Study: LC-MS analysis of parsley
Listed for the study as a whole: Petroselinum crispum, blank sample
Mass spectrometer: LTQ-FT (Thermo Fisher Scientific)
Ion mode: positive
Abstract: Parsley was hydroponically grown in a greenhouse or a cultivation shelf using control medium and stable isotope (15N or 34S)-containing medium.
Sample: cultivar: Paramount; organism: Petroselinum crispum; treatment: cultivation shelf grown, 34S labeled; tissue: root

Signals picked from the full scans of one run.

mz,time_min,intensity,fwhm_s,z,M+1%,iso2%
832.653,11.15,4.8e4,13,-,-,-
494.947,11.15,4.3e4,9,-,-,-
680.930,11.15,3.7e4,6,-,-,-
460.746,11.15,3.7e4,20,-,-,-
578.908,11.15,3.4e4,9,-,-,-
729.670,11.15,2.8e4,6,-,-,-
691.093,11.17,8.6e4,10,-,-,-
703.667,11.17,5.4e4,12,1,60,-
410.986,11.17,5.0e4,9,-,-,-
813.635,11.17,4.8e4,13,1,54,-
502.620,11.17,4.6e4,12,-,-,-
664.730,11.17,4.5e4,14,-,-,-
336.949,11.17,4.4e4,6,-,-,-
662.870,11.17,4.4e4,7,-,-,-
748.693,11.17,4.3e4,11,-,-,-
830.792,11.17,3.5e4,7,-,-,-
866.599,11.17,3.5e4,10,-,-,-
794.712,11.17,3.4e4,14,-,-,-
626.789,11.17,3.1e4,14,-,-,-
737.658,11.17,2.9e4,9,-,-,-
796.710,11.17,2.8e4,10,-,-,-
694.776,11.17,2.7e4,7,-,-,-
426.822,11.20,1.1e5,19,-,-,-
662.733,11.20,8.7e4,14,-,-,-
596.743,11.20,7.7e4,17,-,-,-
914.618,11.20,6.4e4,13,1,33,91
630.689,11.20,5.9e4,20,-,-,-
669.673,11.20,5.4e4,13,1,66,-
428.820,11.20,5.3e4,17,-,-,-
814.682,11.20,4.9e4,14,-,-,-
1100.512,11.20,4.8e4,11,-,-,-
258.900,11.20,4.7e4,16,-,-,-
710.750,11.20,4.7e4,9,-,-,-
745.647,11.20,4.5e4,12,-,-,-
208.884,11.20,4.4e4,26,-,-,-
360.833,11.20,4.3e4,16,-,-,-
1098.514,11.20,4.2e4,11,-,-,-
898.644,11.20,4.1e4,17,-,-,-
410.848,11.20,3.9e4,10,-,-,-
746.831,11.20,3.8e4,7,-,-,-
950.562,11.20,3.8e4,10,-,-,-
798.709,11.20,3.7e4,13,-,-,-
982.606,11.20,3.6e4,13,-,-,-
872.587,11.20,3.3e4,6,-,-,-
728.674,11.20,3.3e4,11,-,-,-
889.609,11.20,3.3e4,10,-,-,-
420.910,11.20,3.2e4,12,-,-,-
562.797,11.20,3.2e4,17,-,-,-
786.628,11.20,3.2e4,9,-,-,-
787.628,11.20,3.2e4,12,-,-,-
1050.496,11.20,3.0e4,7,-,-,-
766.665,11.20,2.9e4,17,-,-,-
1066.568,11.20,2.8e4,7,-,-,-
528.756,11.22,1.2e5,14,-,-,-
930.592,11.22,1.1e5,14,1,37,98
830.656,11.22,9.6e4,13,1,22,-
746.695,11.22,7.9e4,13,-,-,-
444.794,11.22,7.3e4,17,-,-,-
798.612,11.22,6.5e4,17,-,-,-
998.579,11.22,6.4e4,13,-,-,-
1046.501,11.22,6.3e4,14,-,-,-
771.654,11.22,5.7e4,9,-,-,-
855.615,11.22,4.8e4,11,-,-,-
702.668,11.22,4.7e4,9,-,-,-
646.759,11.22,4.1e4,14,-,-,-
619.705,11.22,4.0e4,13,-,-,-
1000.577,11.22,4.0e4,14,-,-,-
730.720,11.22,3.9e4,16,-,-,-
686.693,11.22,3.7e4,10,-,-,-
1082.541,11.22,3.6e4,10,-,-,-
939.577,11.22,3.6e4,9,-,-,-
850.626,11.22,3.5e4,14,-,-,-
614.715,11.22,3.5e4,13,-,-,-
580.769,11.22,3.5e4,11,-,-,-
934.587,11.22,3.4e4,11,-,-,-
687.692,11.22,3.4e4,17,-,-,-
897.597,11.22,3.3e4,10,-,-,-
871.590,11.22,3.3e4,10,-,-,-
989.546,11.22,3.0e4,7,-,-,-
478.836,11.22,2.7e4,10,-,-,-
900.642,11.22,2.7e4,9,-,-,-
962.540,11.25,1.0e5,16,-,-,-
946.565,11.25,9.8e4,16,1,37,104
680.705,11.25,9.0e4,17,-,-,-
964.538,11.25,8.5e4,13,-,-,-
342.861,11.25,8.0e4,19,-,-,-
1030.527,11.25,6.9e4,13,-,-,-
1048.499,11.25,6.4e4,10,-,-,-
1032.527,11.25,6.4e4,14,-,-,-
1014.554,11.25,6.4e4,14,1,46,109
494.810,11.25,6.2e4,16,-,-,-
512.782,11.25,6.1e4,16,-,-,-
1116.488,11.25,5.6e4,13,-,-,-
882.574,11.25,5.6e4,11,-,-,-
546.728,11.25,5.4e4,20,-,-,-
652.700,11.25,5.1e4,10,-,-,-
660.687,11.25,4.7e4,10,-,-,-
821.621,11.25,4.3e4,14,1,77,-
661.685,11.25,4.3e4,14,1,51,-
1114.490,11.25,4.1e4,10,-,-,-
